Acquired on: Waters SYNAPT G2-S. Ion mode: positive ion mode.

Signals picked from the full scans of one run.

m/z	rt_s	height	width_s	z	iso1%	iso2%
281.103	59	5.1e2	3	-	-	-
356.069	59	3.9e2	23	-	-	-
282.051	59	3.6e2	19	-	-	-
355.074	60	1.5e3	5	-	-	-
388.392	60	1.2e3	27	-	-	-
836.236	60	9.0e2	20	-	-	-
123.941	60	8.6e2	6	-	-	-
130.086	60	5.5e2	7	-	-	-
371.227	60	5.5e2	4	-	-	-
266.932	60	4.7e2	9	-	-	-
192.101	60	4.4e2	7	-	-	-
141.102	60	4.2e2	13	-	-	-
297.142	60	4.0e2	12	-	-	-
542.563	60	3.9e2	10	-	-	-
122.024	60	3.9e2	8	-	-	-
181.170	60	3.4e2	15	-	-	-
124.076	61	1.2e3	11	-	-	-
101.950	61	5.4e2	5	-	-	-
123.092	61	4.6e2	9	-	-	-
226.143	61	4.1e2	5	-	-	-
429.090	61	3.8e2	13	-	-	-
279.083	62	1.6e3	12	-	-	-
208.169	62	1.3e3	24	1	25	-
191.021	62	1.1e3	9	-	-	-
537.162	62	7.4e2	24	-	-	-
326.932	62	6.2e2	8	-	-	-
325.842	62	5.4e2	5	-	-	-
130.159	62	5.2e2	10	-	-	-
271.059	62	3.9e2	10	-	-	-
150.112	62	3.5e2	5	-	-	-
282.118	62	3.3e2	5	-	-	-
281.051	63	1.3e3	18	-	-	-
210.111	63	1.1e3	6	-	-	-
382.257	63	9.2e2	10	-	-	-
240.866	63	9.0e2	6	-	-	-
159.074	63	7.6e2	7	-	-	-
250.093	63	6.8e2	11	-	-	-
139.087	63	5.7e2	17	-	-	-
135.056	63	5.3e2	9	-	-	-
194.117	63	5.0e2	11	-	-	-
310.959	63	4.2e2	7	-	-	-
195.112	63	4.2e2	7	-	-	-
126.055	63	4.1e2	10	-	-	-
324.976	63	4.0e2	11	-	-	-
224.892	63	3.9e2	5	-	-	-
267.143	63	3.9e2	9	-	-	-
232.117	63	3.9e2	11	-	-	-
141.912	63	3.4e2	5	-	-	-
301.064	64	1.1e3	18	-	-	-
238.143	64	7.2e2	7	-	-	-
460.477	64	5.4e2	24	-	-	-
178.085	64	4.4e2	15	-	-	-
429.086	64	3.5e2	24	-	-	-
317.038	65	1.3e3	19	-	-	-
482.358	65	1.0e3	13	1	28	-
340.948	65	6.7e2	11	-	-	-
800.241	65	5.1e2	12	-	-	-
779.153	67	1.0e3	7	-	-	-
613.177	67	9.0e2	9	-	-	-
112.895	67	3.8e2	5	-	-	-
837.235	67	3.6e2	23	-	-	-
251.151	67	3.5e2	9	-	-	-
183.112	68	1.6e3	13	1	13	-
223.105	68	1.2e3	11	1	17	-
191.008	68	9.4e2	10	-	-	-
175.034	68	9.3e2	8	-	-	-
287.060	68	7.2e2	6	-	-	-
706.130	68	6.5e2	13	-	-	-
528.510	68	4.4e2	15	-	-	-
255.065	68	4.3e2	12	-	-	-
278.936	68	4.0e2	8	-	-	-
345.164	68	3.9e2	7	-	-	-
297.075	68	3.6e2	7	-	-	-
239.078	68	3.4e2	5	-	-	-
426.135	68	3.2e2	10	-	-	-
536.163	69	1.3e3	25	-	-	-
202.016	69	1.0e3	9	-	-	-
206.981	69	7.6e2	8	-	-	-
185.092	69	4.4e2	5	-	-	-
341.925	70	9.7e2	9	-	-	-
213.123	70	3.9e2	21	-	-	-
198.123	70	3.9e2	16	-	-	-
325.952	71	9.1e2	9	-	-	-
319.008	71	5.1e2	10	-	-	-
369.112	71	4.6e2	6	-	-	-
155.118	71	3.3e2	13	-	-	-
391.090	71	3.3e2	5	-	-	-
182.078	72	1.4e3	7	-	-	-
127.050	72	1.3e3	12	-	-	-
705.128	72	1.2e3	20	-	-	-
160.096	72	1.2e3	7	-	-	-
252.159	72	9.4e2	6	-	-	-
303.033	72	8.1e2	4	-	-	-
613.180	72	7.5e2	11	-	-	-
335.339	72	4.1e2	13	-	-	-
345.167	72	3.7e2	4	-	-	-
351.104	73	6.6e2	19	-	-	-
146.071	73	6.2e2	7	-	-	-
151.060	74	1.3e3	7	-	-	-
355.070	74	1.1e3	22	-	-	-
181.108	74	1.1e3	11	-	-	-
194.190	74	7.5e2	6	-	-	-
800.246	74	6.9e2	22	-	-	-
781.141	74	6.6e2	9	-	-	-
234.147	74	5.0e2	12	-	-	-
389.395	74	4.0e2	26	-	-	-
224.938	74	3.9e2	13	-	-	-
167.081	75	1.6e3	6	-	-	-
122.071	75	1.5e3	10	-	-	-
168.096	75	9.3e2	9	-	-	-
530.526	75	4.6e2	37	1	39	-
149.071	75	4.3e2	12	-	-	-
220.063	75	4.0e2	6	-	-	-
182.190	75	3.6e2	11	-	-	-
176.992	75	3.5e2	6	-	-	-
188.015	75	3.3e2	6	-	-	-
801.244	76	6.3e2	11	1	40	-
284.943	76	4.4e2	7	-	-	-
224.066	76	3.4e2	11	-	-	-
125.107	76	3.4e2	8	-	-	-
799.244	77	8.3e2	14	-	-	-
528.512	77	5.5e2	9	1	41	-
174.090	77	5.4e2	10	-	-	-
245.094	77	4.6e2	11	-	-	-
226.106	77	4.2e2	6	-	-	-
472.450	77	3.8e2	25	-	-	-
268.969	77	3.3e2	6	-	-	-
125.071	78	1.6e3	8	-	-	-
344.151	78	1.3e3	12	1	35	-
194.117	78	1.2e3	4	-	-	-
187.123	78	8.5e2	11	-	-	-
184.108	78	6.5e2	10	-	-	-
285.334	78	6.2e2	27	-	-	-
707.128	78	5.5e2	20	-	-	-
739.448	78	4.1e2	17	-	-	-
271.145	78	3.9e2	7	-	-	-
199.107	79	1.5e3	7	-	-	-
163.086	79	8.6e2	6	-	-	-
300.916	79	8.6e2	7	-	-	-
113.071	79	7.2e2	8	-	-	-
248.113	79	4.8e2	4	-	-	-
219.137	79	4.3e2	15	-	-	-
278.055	79	3.5e2	8	-	-	-
244.091	79	3.2e2	6	-	-	-
781.146	80	1.5e3	5	-	-	-
125.047	80	7.9e2	8	-	-	-
268.116	80	4.5e2	5	-	-	-
251.149	80	3.9e2	17	-	-	-
395.167	80	3.9e2	10	-	-	-
196.104	80	3.4e2	12	-	-	-
126.055	80	3.3e2	22	-	-	-
112.087	81	1.6e3	10	-	-	-
367.077	81	1.5e3	9	-	-	-
304.993	81	1.3e3	7	-	-	-
409.181	81	1.2e3	12	-	-	-
327.049	81	9.4e2	7	-	-	-
447.173	81	7.8e2	10	-	-	-
329.192	81	7.7e2	28	-	-	-
113.034	81	7.4e2	6	-	-	-
142.097	81	6.8e2	5	-	-	-
143.041	81	6.5e2	12	-	-	-
260.066	81	6.4e2	9	-	-	-
402.096	81	6.2e2	8	-	-	-
180.063	81	6.1e2	5	-	-	-
300.083	81	6.0e2	5	-	-	-
357.150	81	5.6e2	21	-	-	-
289.018	81	5.6e2	7	-	-	-
281.088	81	5.6e2	14	-	-	-
135.017	81	5.5e2	6	-	-	-
356.031	81	5.4e2	5	-	-	-
242.101	81	5.4e2	12	-	-	-
284.110	81	5.1e2	9	-	-	-
238.076	81	4.9e2	9	-	-	-
340.971	81	4.4e2	5	-	-	-
176.078	81	4.0e2	9	-	-	-
237.133	81	4.0e2	15	-	-	-
336.102	81	3.9e2	10	-	-	-
569.039	81	3.5e2	6	-	-	-
463.147	83	1.4e3	6	1	15	-
337.036	83	1.3e3	9	-	-	-
276.038	83	1.2e3	8	-	-	-
211.013	83	1.0e3	6	-	-	-
150.981	83	9.9e2	6	-	-	-
345.130	83	8.6e2	8	-	-	-
121.065	83	8.2e2	7	-	-	-
495.104	83	6.6e2	6	-	-	-
466.147	83	6.3e2	5	-	-	-
112.896	83	5.8e2	7	-	-	-
159.019	83	5.6e2	11	-	-	-
389.118	83	5.1e2	12	-	-	-
329.156	83	4.8e2	10	-	-	-
267.038	83	4.7e2	6	-	-	-
723.171	83	4.1e2	5	-	-	-
373.124	84	1.2e3	8	-	-	-
379.054	84	1.2e3	5	-	-	-
134.071	84	7.5e2	13	-	-	-
375.097	84	6.1e2	9	-	-	-
374.119	84	6.0e2	8	-	-	-
352.078	84	5.0e2	12	-	-	-
242.040	84	4.7e2	7	-	-	-
